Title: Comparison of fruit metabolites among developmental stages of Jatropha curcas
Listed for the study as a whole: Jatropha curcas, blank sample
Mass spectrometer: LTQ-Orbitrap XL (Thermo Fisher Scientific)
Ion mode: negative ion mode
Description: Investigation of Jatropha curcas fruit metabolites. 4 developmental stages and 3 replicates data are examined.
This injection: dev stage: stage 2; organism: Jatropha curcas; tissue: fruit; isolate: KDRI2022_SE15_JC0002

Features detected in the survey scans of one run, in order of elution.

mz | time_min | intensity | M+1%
578.179 | 14.56 | 1.1e5 | -
421.170 | 14.56 | 1.1e5 | -
229.071 | 14.59 | 4.3e5 | -
117.056 | 14.59 | 3.0e5 | -
197.045 | 14.59 | 1.4e5 | -
413.203 | 14.62 | 2.6e5 | 24
399.024 | 14.62 | 2.1e5 | 17
323.134 | 14.62 | 2.0e5 | -
405.103 | 14.62 | 1.8e5 | -
836.216 | 14.62 | 1.6e5 | -
523.084 | 14.62 | 1.5e5 | -
546.240 | 14.62 | 1.1e5 | -
210.077 | 14.62 | 1.0e5 | -
164.071 | 14.65 | 2.4e5 | -
261.097 | 14.65 | 1.8e5 | -
173.045 | 14.65 | 1.7e5 | -
572.064 | 14.65 | 1.4e5 | -
309.118 | 14.65 | 1.2e5 | -
441.931 | 14.65 | 1.1e5 | -
222.956 | 14.67 | 5.3e5 | -
345.082 | 14.67 | 4.4e5 | 13
499.144 | 14.67 | 4.1e5 | 16
380.155 | 14.67 | 3.3e5 | -
305.087 | 14.67 | 2.0e5 | -
161.960 | 14.67 | 1.3e5 | -
407.024 | 14.70 | 2.8e5 | 24
503.103 | 14.70 | 1.1e5 | -
1449.790 | 14.76 | 2.0e5 | -
497.056 | 14.76 | 1.2e5 | -
175.061 | 14.79 | 7.8e5 | -
291.108 | 14.79 | 4.7e5 | 13
1146.687 | 14.79 | 4.3e5 | -
660.396 | 14.79 | 2.3e5 | -
524.169 | 14.79 | 1.4e5 | -
225.065 | 14.79 | 1.4e5 | -
465.124 | 14.79 | 1.1e5 | -
279.108 | 14.82 | 1.8e5 | -
350.109 | 14.85 | 1.4e5 | -
519.154 | 14.85 | 1.3e5 | -
833.356 | 14.85 | 1.2e5 | 48
473.224 | 14.88 | 1.6e5 | -
724.164 | 14.88 | 1.5e5 | 43
322.122 | 14.88 | 1.1e5 | -
1180.433 | 14.88 | 1.0e5 | -
571.070 | 14.91 | 1.8e5 | -
371.097 | 14.91 | 1.6e5 | -
411.032 | 14.91 | 1.2e5 | -
382.099 | 14.91 | 1.0e5 | -
365.014 | 14.94 | 8.8e5 | 15
876.327 | 14.94 | 3.2e5 | -
217.119 | 14.97 | 9.7e5 | 7
344.098 | 14.97 | 1.8e5 | -
438.051 | 14.97 | 1.5e5 | -
566.227 | 14.97 | 1.3e5 | -
321.024 | 14.97 | 1.0e5 | -
425.038 | 14.97 | 1.0e5 | -
357.045 | 15.00 | 2.8e5 | 16
824.080 | 15.00 | 1.1e5 | 35
813.076 | 15.03 | 5.5e5 | 36
756.190 | 15.03 | 1.5e5 | -
1180.196 | 15.03 | 1.1e5 | 51
264.108 | 15.06 | 2.5e5 | -
225.087 | 15.06 | 1.2e5 | -
438.071 | 15.09 | 9.1e5 | 14
146.082 | 15.09 | 3.7e5 | -
254.079 | 15.09 | 3.2e5 | -
398.166 | 15.09 | 3.0e5 | -
281.098 | 15.09 | 2.5e5 | -
1036.182 | 15.09 | 2.3e5 | 54
594.165 | 15.09 | 1.7e5 | -
1050.198 | 15.09 | 1.1e5 | -
256.077 | 15.09 | 1.1e5 | -
309.118 | 15.12 | 9.3e5 | 9
161.082 | 15.12 | 3.2e5 | -
301.056 | 15.12 | 2.9e5 | -
244.130 | 15.12 | 2.5e5 | -
1147.690 | 15.12 | 1.5e5 | -
401.108 | 15.17 | 5.9e5 | 25
279.108 | 15.17 | 4.5e5 | -
550.176 | 15.17 | 1.6e5 | -
344.182 | 15.17 | 1.3e5 | -
1167.184 | 15.20 | 1.0e5 | -
680.175 | 15.23 | 8.0e5 | 34
377.071 | 15.23 | 7.6e5 | 14
551.035 | 15.23 | 4.2e5 | 21
367.043 | 15.23 | 4.2e5 | -
258.145 | 15.23 | 3.0e5 | -
663.139 | 15.23 | 2.8e5 | -
394.062 | 15.23 | 2.4e5 | -
369.040 | 15.23 | 1.2e5 | -
592.159 | 15.26 | 1.3e5 | -
315.071 | 15.26 | 1.0e5 | -
797.175 | 15.29 | 1.0e6 | 39
617.112 | 15.29 | 6.2e5 | 26
645.128 | 15.29 | 3.5e5 | 28
519.053 | 15.29 | 1.4e5 | -
843.181 | 15.29 | 1.3e5 | 36
727.191 | 15.32 | 1.6e5 | 54
276.998 | 15.32 | 1.2e5 | -
425.165 | 15.32 | 1.2e5 | -
373.113 | 15.35 | 3.1e5 | -
833.067 | 15.35 | 1.7e5 | 43
341.090 | 15.38 | 6.8e5 | 11
1166.180 | 15.41 | 1.8e5 | -
261.007 | 15.44 | 4.7e5 | 8
377.108 | 15.44 | 3.5e5 | -
231.135 | 15.44 | 2.1e5 | -
613.045 | 15.44 | 1.4e5 | -
507.098 | 15.44 | 1.4e5 | -
201.124 | 15.47 | 3.1e5 | -
613.175 | 15.47 | 1.7e5 | -
187.108 | 15.47 | 1.3e5 | -
311.098 | 15.50 | 3.0e5 | -
263.077 | 15.50 | 2.6e5 | -
351.003 | 15.50 | 2.5e5 | -
961.360 | 15.50 | 2.3e5 | 52
745.429 | 15.50 | 1.4e5 | 41
353.000 | 15.50 | 1.4e5 | -
175.024 | 15.53 | 8.1e5 | -
325.056 | 15.53 | 5.3e5 | -
348.988 | 15.53 | 3.5e5 | -
259.045 | 15.53 | 1.7e5 | -
350.985 | 15.53 | 1.4e5 | -
261.061 | 15.53 | 1.3e5 | -
457.097 | 15.53 | 1.0e5 | -
478.128 | 15.56 | 8.1e5 | 22
959.345 | 15.56 | 1.2e5 | 36
309.082 | 15.56 | 1.1e5 | -
662.164 | 15.59 | 7.7e5 | 35
813.076 | 15.59 | 5.9e5 | 39
627.118 | 15.59 | 3.2e5 | 23
359.061 | 15.59 | 2.9e5 | 13
743.202 | 15.59 | 2.1e5 | 31
351.029 | 15.59 | 1.4e5 | -
527.066 | 15.59 | 1.4e5 | -
349.032 | 15.62 | 4.6e5 | -
533.024 | 15.62 | 3.9e5 | 21
615.119 | 15.62 | 2.1e5 | -
168.006 | 15.62 | 1.9e5 | -
609.108 | 15.62 | 1.3e5 | -
376.051 | 15.65 | 3.9e5 | 14
781.050 | 15.65 | 2.2e5 | -
519.053 | 15.68 | 2.2e5 | -
832.185 | 15.68 | 1.9e5 | 33
161.082 | 15.71 | 1.3e5 | -
245.114 | 15.74 | 2.6e5 | -
582.189 | 15.74 | 1.3e5 | -
359.097 | 15.74 | 1.1e5 | -
153.019 | 15.76 | 8.9e5 | 11
373.172 | 15.76 | 1.8e5 | -
164.950 | 15.76 | 1.6e5 | -
702.169 | 15.76 | 1.3e5 | -
162.953 | 15.79 | 1.0e6 | -
875.324 | 15.79 | 8.7e5 | -
259.129 | 15.79 | 5.7e5 | 12
962.496 | 15.79 | 1.7e5 | -
296.040 | 15.79 | 1.3e5 | -
1321.646 | 15.79 | 1.2e5 | -
654.174 | 15.82 | 6.8e5 | 31
525.034 | 15.82 | 3.3e5 | 23
819.077 | 15.82 | 3.2e5 | -
305.066 | 15.82 | 2.8e5 | -
591.097 | 15.82 | 2.6e5 | -
341.043 | 15.82 | 1.8e5 | -
189.076 | 15.82 | 1.7e5 | -
634.133 | 15.85 | 2.5e5 | 25
350.097 | 15.85 | 2.3e5 | -
133.014 | 15.88 | 8.3e5 | -
325.056 | 15.88 | 2.8e5 | -
1027.248 | 15.88 | 1.4e5 | 60
451.123 | 15.88 | 1.2e5 | -
659.393 | 15.94 | 5.8e5 | -
344.182 | 15.94 | 3.0e5 | -
215.032 | 15.94 | 1.7e5 | -
1049.287 | 15.94 | 1.5e5 | -
949.187 | 15.94 | 1.5e5 | 43
631.128 | 15.94 | 1.4e5 | -
510.153 | 15.94 | 1.3e5 | -
315.071 | 15.97 | 6.7e5 | -
528.164 | 15.97 | 4.0e5 | 23
208.054 | 15.97 | 2.5e5 | -
527.066 | 16.00 | 2.5e5 | 25
1179.430 | 16.03 | 2.5e5 | -
511.071 | 16.03 | 1.1e5 | -
187.061 | 16.03 | 1.1e5 | -
508.178 | 16.06 | 4.4e5 | 19
395.110 | 16.06 | 2.0e5 | -
413.165 | 16.06 | 1.8e5 | -
847.082 | 16.06 | 1.5e5 | 32
645.129 | 16.09 | 8.2e5 | 29
1320.650 | 16.09 | 1.5e5 | -
973.077 | 16.09 | 1.2e5 | -
225.065 | 16.09 | 1.1e5 | -
877.329 | 16.09 | 1.1e5 | -
325.056 | 16.12 | 4.0e5 | -
346.161 | 16.15 | 1.5e5 | -
389.108 | 16.15 | 1.1e5 | -
349.105 | 16.18 | 9.2e5 | -
351.129 | 16.18 | 5.1e5 | -
112.985 | 16.18 | 1.3e5 | -
